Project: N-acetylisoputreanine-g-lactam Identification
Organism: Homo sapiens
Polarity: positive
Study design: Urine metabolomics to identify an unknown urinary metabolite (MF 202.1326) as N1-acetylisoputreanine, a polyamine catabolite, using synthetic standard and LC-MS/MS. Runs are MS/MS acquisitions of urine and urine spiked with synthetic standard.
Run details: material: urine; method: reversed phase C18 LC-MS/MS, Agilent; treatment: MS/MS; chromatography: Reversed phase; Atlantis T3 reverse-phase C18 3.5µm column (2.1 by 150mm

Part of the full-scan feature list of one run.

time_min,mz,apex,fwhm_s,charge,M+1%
20.11,100.417,1.8e3,5,-,-
20.11,111.056,1.4e3,14,-,-
20.12,255.031,1.7e3,15,-,-
20.12,219.997,1.5e3,54,-,-
20.13,145.047,2.7e3,10,-,-
20.13,61.226,1.9e3,7,-,-
20.13,61.248,1.8e3,5,-,-
20.14,201.161,2.2e3,15,-,-
20.14,195.005,1.7e3,9,-,-
20.14,222.003,1.5e3,23,-,-
20.16,97.047,1.6e3,7,-,-
20.16,153.073,1.5e3,5,-,-
20.16,217.190,1.4e3,23,-,-
20.18,110.037,3.0e3,19,-,-
20.18,202.050,1.7e3,18,-,-
20.19,163.042,2.3e3,4,-,-
20.19,189.052,2.0e3,9,-,-
20.19,138.060,1.8e3,16,-,-
20.20,116.108,3.0e3,39,-,-
20.20,158.976,1.6e3,13,-,-
20.20,160.098,1.6e3,25,-,-
20.21,127.041,1.6e3,11,-,-
20.21,195.010,1.5e3,7,-,-
20.22,100.358,2.4e3,9,-,-
20.22,133.103,2.1e3,46,-,-
20.23,123.063,2.6e3,52,-,-
20.24,181.074,2.0e3,15,-,-
20.24,202.056,1.4e3,5,-,-
20.25,105.041,2.3e3,14,-,-
20.25,256.176,1.4e3,6,-,-
20.25,137.074,1.3e3,5,-,-
20.26,160.100,1.6e3,8,-,-
20.26,107.025,1.3e3,7,-,-
20.27,183.079,2.1e3,10,-,-
20.29,153.070,1.8e3,13,-,-
20.29,129.016,1.8e3,19,-,-
20.30,102.054,2.6e3,114,-,-
20.30,185.049,1.9e3,13,-,-
20.30,253.135,1.4e3,10,-,-
20.30,217.193,1.3e3,13,-,-
20.31,163.043,2.1e3,5,-,-
20.31,87.092,1.6e3,25,-,-
20.32,110.031,2.2e3,4,-,-
20.32,129.058,1.9e3,9,-,-
20.32,129.102,1.8e3,21,-,-
20.32,119.089,1.7e3,9,-,-
20.33,144.101,2.9e3,85,-,-
20.33,130.091,2.5e3,20,-,-
20.33,201.159,1.9e3,4,-,-
20.33,138.058,1.7e3,13,-,-
20.33,255.034,1.3e3,6,-,-
20.34,61.280,1.6e3,5,-,-
20.37,117.072,2.5e3,11,-,-
20.41,163.046,2.3e3,17,-,-
20.41,165.040,2.2e3,33,-,-
20.42,118.016,2.2e3,80,-,-
20.42,168.067,2.0e3,35,-,-
20.42,100.932,1.6e3,7,-,-
20.43,195.125,2.4e3,10,-,-
20.43,183.077,2.0e3,14,-,-
20.44,223.001,1.6e3,25,-,-
20.44,61.299,1.4e3,5,-,-
20.44,140.058,1.4e3,7,-,-
20.45,189.054,2.2e3,17,-,-
20.45,160.142,1.7e3,37,-,-
20.45,195.122,1.6e3,7,-,-
20.47,176.994,1.8e3,64,-,-
20.47,100.937,1.7e3,4,-,-
20.49,91.045,1.6e3,24,-,-
20.49,388.983,1.3e3,11,-,-
20.51,123.062,2.7e3,18,-,-
20.51,131.073,1.3e3,11,-,-
20.52,163.043,2.4e3,5,-,-
20.52,145.052,2.4e3,5,-,-
20.52,113.059,1.9e3,30,-,-
20.52,100.472,1.6e3,7,-,-
20.52,284.139,1.4e3,11,-,-
20.53,183.148,2.0e3,17,-,-
20.53,107.025,1.4e3,12,-,-
20.54,201.158,2.4e3,32,-,-
20.54,207.111,1.9e3,11,-,-
20.54,127.041,1.8e3,9,-,-
20.54,299.024,1.5e3,8,-,-
20.55,255.035,1.4e3,4,-,-
20.56,84.031,1.9e3,62,-,-
20.56,131.983,1.8e3,38,-,-
20.57,266.133,1.9e3,9,-,-
20.58,105.038,2.2e3,10,-,-
20.58,185.049,1.7e3,5,-,-
20.60,160.098,1.7e3,17,-,-
20.61,129.103,1.8e3,11,-,-
20.61,217.191,1.4e3,18,-,-
20.62,165.042,2.0e3,12,-,-
20.62,388.983,1.8e3,28,-,-
20.62,168.072,1.6e3,7,-,-
20.62,111.058,1.5e3,50,-,-
20.62,255.031,1.5e3,5,-,-
20.62,137.079,1.3e3,4,-,-
20.62,126.054,1.3e3,15,-,-
20.63,98.061,1.4e3,129,-,-
